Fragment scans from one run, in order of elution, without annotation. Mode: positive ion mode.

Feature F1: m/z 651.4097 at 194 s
mz 59.063; h 471 | mz 184.073; h 306 | mz 307.249; h 691 | mz 345.218; h 523 | mz 367.282; h 1952 | mz 368.278; h 475 | mz 399.293; h 1209 | mz 463.326; h 97 | mz 591.360; h 164 | mz 591.523; h 164 | mz 633.512; h 113 | mz 651.418; h 9999

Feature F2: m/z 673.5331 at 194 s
mz 329.242; h 9999 | mz 367.280; h 1997 | mz 389.264; h 530 | mz 613.502; h 283 | mz 673.534; h 8407

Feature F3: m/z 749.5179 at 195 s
mz 367.286; h 329 | mz 391.217; h 491 | mz 405.235; h 609 | mz 405.304; h 181 | mz 437.254; h 265 | mz 465.252; h 2137 | mz 615.450; h 585 | mz 615.473; h 479 | mz 629.477; h 2851 | mz 639.504; h 159 | mz 689.496; h 9569 | mz 711.570; h 258 | mz 747.137; h 147 | mz 749.517; h 9999

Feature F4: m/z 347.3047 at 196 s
mz 57.072; h 870 | mz 71.088; h 756 | mz 72.087; h 761 | mz 86.103; h 713 | mz 98.983; h 849 | mz 110.109; h 1075 | mz 254.251; h 1633 | mz 255.259; h 2250 | mz 273.270; h 1058 | mz 327.287; h 926 | mz 329.292; h 9999 | mz 329.307; h 4138 | mz 330.004; h 1008 | mz 347.300; h 8666

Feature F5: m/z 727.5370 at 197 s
mz 309.211; h 914 | mz 323.225; h 674 | mz 383.247; h 452 | mz 443.268; h 1327 | mz 607.495; h 1065 | mz 667.517; h 9999 | mz 727.537; h 1509

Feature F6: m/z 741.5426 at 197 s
mz 338.197; h 1556 | mz 397.293; h 9999 | mz 408.302; h 1710 | mz 413.259; h 6306 | mz 414.281; h 1723 | mz 667.465; h 1457 | mz 681.467; h 3680 | mz 681.490; h 2155 | mz 681.527; h 5524 | mz 681.565; h 6259 | mz 682.507; h 2947 | mz 705.505; h 2247 | mz 724.440; h 3795 | mz 724.508; h 5312

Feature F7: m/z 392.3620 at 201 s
mz 57.073; h 186 | mz 59.063; h 406 | mz 71.087; h 274 | mz 113.134; h 226 | mz 114.136; h 152 | mz 121.028; h 244 | mz 149.023; h 9999 | mz 150.026; h 5043 | mz 167.034; h 1379 | mz 168.037; h 717 | mz 262.150; h 241 | mz 279.158; h 498 | mz 280.163; h 855 | mz 392.364; h 361

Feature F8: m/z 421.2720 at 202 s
mz 59.063; h 625 | mz 88.113; h 696 | mz 113.000; h 1940 | mz 169.027; h 7216 | mz 338.967; h 753 | mz 339.194; h 508 | mz 361.152; h 544 | mz 368.350; h 667 | mz 386.295; h 422 | mz 386.325; h 663 | mz 386.343; h 1698 | mz 403.335; h 493 | mz 404.368; h 452 | mz 421.274; h 9999

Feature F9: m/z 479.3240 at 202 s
mz 59.063; h 1799 | mz 88.079; h 264 | mz 88.113; h 9999 | mz 89.116; h 2112 | mz 149.021; h 142 | mz 419.296; h 185 | mz 420.326; h 264 | mz 462.328; h 190 | mz 479.325; h 7496

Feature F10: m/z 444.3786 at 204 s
mz 59.063; h 2307 | mz 88.112; h 125 | mz 185.122; h 408 | mz 257.240; h 161 | mz 267.273; h 382 | mz 309.213; h 410 | mz 323.245; h 180 | mz 324.227; h 824 | mz 384.253; h 392 | mz 386.269; h 197 | mz 395.324; h 133 | mz 409.402; h 405 | mz 427.384; h 483 | mz 444.379; h 9999

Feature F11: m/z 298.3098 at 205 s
mz 149.024; h 1102 | mz 150.027; h 1438 | mz 151.027; h 1730 | mz 177.947; h 153 | mz 197.063; h 161 | mz 206.090; h 289 | mz 207.094; h 473 | mz 256.267; h 644 | mz 256.961; h 273 | mz 281.132; h 193 | mz 281.167; h 823 | mz 281.196; h 217 | mz 281.257; h 530 | mz 298.310; h 9999

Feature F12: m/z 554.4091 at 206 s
mz 104.107; h 171 | mz 184.071; h 522 | mz 185.075; h 234 | mz 186.073; h 197 | mz 199.134; h 179 | mz 311.294; h 264 | mz 355.075; h 195 | mz 369.332; h 144 | mz 371.100; h 189 | mz 403.311; h 124 | mz 493.277; h 258 | mz 519.130; h 118 | mz 536.389; h 613 | mz 554.409; h 9999

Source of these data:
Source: Mus musculus
Material: sciatic nerve
Time: 16 weeks of age
Strain: C57BL/6
Treatment: high-fat diet
Dataset: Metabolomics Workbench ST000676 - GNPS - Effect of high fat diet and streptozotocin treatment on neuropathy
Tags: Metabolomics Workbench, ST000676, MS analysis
